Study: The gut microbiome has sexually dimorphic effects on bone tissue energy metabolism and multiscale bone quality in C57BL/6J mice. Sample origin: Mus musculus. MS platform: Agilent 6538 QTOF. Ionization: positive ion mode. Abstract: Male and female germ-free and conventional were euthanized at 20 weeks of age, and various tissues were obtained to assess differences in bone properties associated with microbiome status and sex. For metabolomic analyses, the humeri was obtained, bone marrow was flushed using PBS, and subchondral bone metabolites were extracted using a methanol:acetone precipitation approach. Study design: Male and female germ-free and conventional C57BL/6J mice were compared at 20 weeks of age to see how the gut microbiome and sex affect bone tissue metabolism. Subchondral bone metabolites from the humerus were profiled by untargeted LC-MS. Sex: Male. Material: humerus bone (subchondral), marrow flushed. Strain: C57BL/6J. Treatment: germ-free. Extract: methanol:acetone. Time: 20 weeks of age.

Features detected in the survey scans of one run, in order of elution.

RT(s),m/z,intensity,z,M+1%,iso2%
349,124.637,1.6e3,-,-,-
350,124.202,5.7e3,-,-,-
350,141.134,1.9e3,-,-,-
352,450.149,4.1e3,-,-,-
352,114.951,3.2e3,-,-,-
352,124.427,2.7e3,-,-,-
353,124.229,4.9e3,-,-,-
353,587.112,4.6e3,-,-,-
353,551.060,3.1e3,-,-,-
353,878.559,2.0e3,-,-,-
354,393.081,2.9e3,-,-,-
356,268.770,2.3e3,-,-,-
357,854.556,3.9e3,1,47,-
357,452.158,3.2e3,-,-,-
359,124.295,3.8e3,-,-,-
360,852.537,2.9e3,-,-,-
360,856.570,2.6e3,-,-,-
360,116.106,2.3e3,-,-,-
363,792.582,4.2e3,-,-,-
363,527.815,3.8e3,-,-,-
363,545.255,3.1e3,-,-,-
363,104.951,2.7e3,-,-,-
363,124.901,2.3e3,-,-,-
363,117.957,2.3e3,-,-,-
364,524.265,3.8e3,-,-,-
364,794.591,3.8e3,-,-,-
364,124.318,3.3e3,-,-,-
364,305.148,2.0e3,-,-,-
365,778.526,2.8e3,-,-,-
367,756.540,5.5e3,1,52,-
367,125.964,2.6e3,-,-,-
367,504.336,2.4e3,-,-,-
367,151.126,1.8e3,-,-,-
368,116.951,1.9e3,-,-,-
369,754.523,3.3e3,-,-,-
369,730.529,3.1e3,-,-,-
371,107.070,2.0e3,-,-,-
371,124.524,1.6e3,-,-,-
372,130.155,1.9e3,-,-,-
374,127.971,2.5e3,-,-,-
